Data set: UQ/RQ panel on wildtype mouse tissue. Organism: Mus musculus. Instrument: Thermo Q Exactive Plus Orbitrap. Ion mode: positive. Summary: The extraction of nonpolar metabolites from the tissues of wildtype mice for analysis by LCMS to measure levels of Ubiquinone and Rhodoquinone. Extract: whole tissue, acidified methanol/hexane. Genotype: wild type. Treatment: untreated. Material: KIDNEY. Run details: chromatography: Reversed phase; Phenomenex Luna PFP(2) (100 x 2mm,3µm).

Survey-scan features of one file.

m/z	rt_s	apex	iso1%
809.496	152	2.0e4	-
785.515	152	1.6e4	-
880.605	152	1.6e4	-
772.566	152	2.3e4	-
813.665	152	4.1e4	-
807.565	152	2.0e4	-
840.552	153	2.1e4	47
784.588	154	1.7e4	-
772.558	154	1.5e4	-
816.698	154	2.6e4	-
834.594	154	2.5e4	-
929.778	154	2.0e4	-
858.523	154	1.9e4	-
831.578	154	1.8e4	-
864.584	155	1.7e4	-
704.565	156	2.1e4	-
801.700	156	2.7e4	-
772.570	156	1.8e4	-
880.593	156	1.7e4	-
764.535	156	2.9e4	-
840.539	156	1.6e4	-
831.580	157	2.0e4	-
860.521	158	1.9e4	-
858.535	159	1.6e4	-
704.568	159	2.2e4	-
840.543	159	1.9e4	47
809.519	159	2.0e4	-
835.601	159	1.6e4	-
831.568	160	1.5e4	-
772.567	162	1.9e4	-
862.648	162	2.1e4	-
931.532	162	1.6e4	-
860.515	162	1.6e4	-
852.509	162	2.2e4	-
807.566	162	1.6e4	-
806.562	163	3.4e4	-
876.555	163	2.4e4	-
785.518	163	2.0e4	-
834.619	163	2.9e4	-
810.616	164	5.7e4	-
806.582	164	3.3e4	-
838.636	164	1.6e4	-
858.524	165	2.1e4	-
806.563	165	3.3e4	-
810.594	166	5.1e4	-
931.527	166	1.7e4	-
783.570	167	1.6e4	-
816.714	167	2.7e4	-
747.566	168	1.7e4	-
809.518	168	2.0e4	-
709.509	168	1.6e4	-
834.595	168	2.5e4	-
864.582	168	1.7e4	-
807.566	168	1.7e4	-
764.538	169	3.0e4	-
807.588	169	2.0e4	-
810.616	170	5.6e4	-
840.543	170	1.9e4	-
816.699	170	2.7e4	-
785.508	170	1.7e4	-
796.569	170	2.0e4	-
785.515	171	2.0e4	-
816.714	171	2.7e4	-
796.576	172	2.0e4	-
813.656	172	3.9e4	-
813.668	172	3.4e4	-
929.760	173	1.8e4	-
816.699	173	2.8e4	-
698.557	173	1.9e4	-
838.635	173	1.7e4	-
680.467	174	1.6e4	-
765.543	174	1.5e4	-
801.699	174	2.7e4	-
704.564	174	2.2e4	-
852.524	175	1.6e4	-
775.541	175	2.6e4	-
796.569	175	2.2e4	-
801.698	175	2.4e4	-
912.567	176	2.4e4	-
704.556	176	2.2e4	-
864.584	176	1.6e4	-
838.636	176	1.6e4	-
772.571	177	1.7e4	-
840.559	177	1.5e4	-
852.515	177	1.7e4	-
755.565	177	1.8e4	-
834.594	178	2.5e4	-
813.660	178	3.7e4	-
838.633	179	1.6e4	-
929.757	179	1.6e4	-
860.517	180	1.7e4	-
810.617	180	5.5e4	-
772.563	180	1.8e4	-
784.591	180	1.7e4	-
931.529	186	1.6e4	-
814.526	186	2.1e4	-
833.243	189	1.8e4	-
716.546	190	1.7e4	38
813.671	192	3.0e4	-
784.577	192	1.8e4	-
840.544	192	1.6e4	-
772.574	196	1.6e4	-
860.525	198	1.6e4	-
775.536	200	2.5e4	-
831.577	200	1.7e4	-
810.596	202	4.6e4	-
772.576	203	1.7e4	-
722.504	203	1.6e4	-
762.606	204	3.9e4	-
808.569	205	2.9e4	-
801.699	205	2.5e4	-
796.552	205	1.8e4	-
840.544	207	1.8e4	-
810.620	207	5.2e4	-
929.761	208	1.7e4	-
834.594	209	2.3e4	-
736.490	211	2.5e4	-
810.600	213	4.3e4	-
808.567	214	2.5e4	-
834.620	216	2.4e4	-
810.622	221	4.5e4	-
700.575	224	2.6e4	-
762.599	227	3.0e4	-
810.596	227	5.3e4	-
772.579	230	2.3e4	-
762.614	231	2.4e4	-
747.563	231	1.6e4	-
796.565	232	2.6e4	-
809.518	232	2.0e4	-
890.587	233	3.5e4	47
839.629	233	2.2e4	-
655.565	233	1.7e4	-
880.602	233	1.6e4	-
600.502	234	1.9e4	-
861.539	234	1.8e4	-
859.536	234	2.8e4	-
876.554	235	2.6e4	-
858.519	235	2.0e4	-
631.558	236	2.0e4	-
720.561	236	1.8e4	-
886.556	236	1.8e4	-
846.621	236	1.7e4	-
759.217	236	1.7e4	-
625.519	237	4.5e4	-
605.547	237	2.5e4	-
805.564	237	1.9e4	-
817.697	237	1.6e4	-
641.549	237	1.6e4	-
801.675	238	4.3e4	-
784.504	238	4.3e4	65
831.576	238	3.9e4	-
902.575	238	2.6e4	65
653.549	238	2.3e4	-
645.499	238	1.8e4	-
743.545	238	1.6e4	-
734.574	239	4.2e4	-
735.566	239	3.0e4	-
626.523	239	2.7e4	-
611.538	239	2.7e4	-
872.724	239	2.6e4	-
747.578	239	2.5e4	-
712.494	239	2.0e4	-
854.588	239	1.8e4	-
757.564	239	1.7e4	-
804.561	239	3.8e4	-
809.588	239	3.5e4	-
719.550	239	3.2e4	-
885.547	239	2.8e4	-
623.505	240	2.7e4	-
704.557	240	5.7e4	-
798.536	240	5.4e4	-
749.531	240	4.4e4	-
726.542	240	3.6e4	-
884.542	240	2.5e4	-
601.513	240	2.2e4	-
829.555	240	2.0e4	-
682.645	240	1.9e4	-
805.581	241	2.3e4	-
954.792	242	5.4e4	-
900.744	242	4.1e4	-
886.759	242	3.0e4	52
828.541	242	2.6e4	-
842.544	242	2.5e4	-
773.579	242	1.6e4	-
617.466	242	1.5e4	-
902.759	242	5.6e4	56
833.441	242	4.3e4	-
832.598	242	3.2e4	-
799.544	242	3.1e4	-
824.613	242	2.4e4	-
802.578	242	2.3e4	-
720.477	242	2.1e4	-
822.606	242	1.8e4	-
833.591	242	1.7e4	-
748.526	243	5.3e4	-
692.515	243	2.3e4	-
955.803	243	3.4e4	-
733.572	243	1.9e4	-
720.560	243	1.8e4	-
624.504	243	1.8e4	-
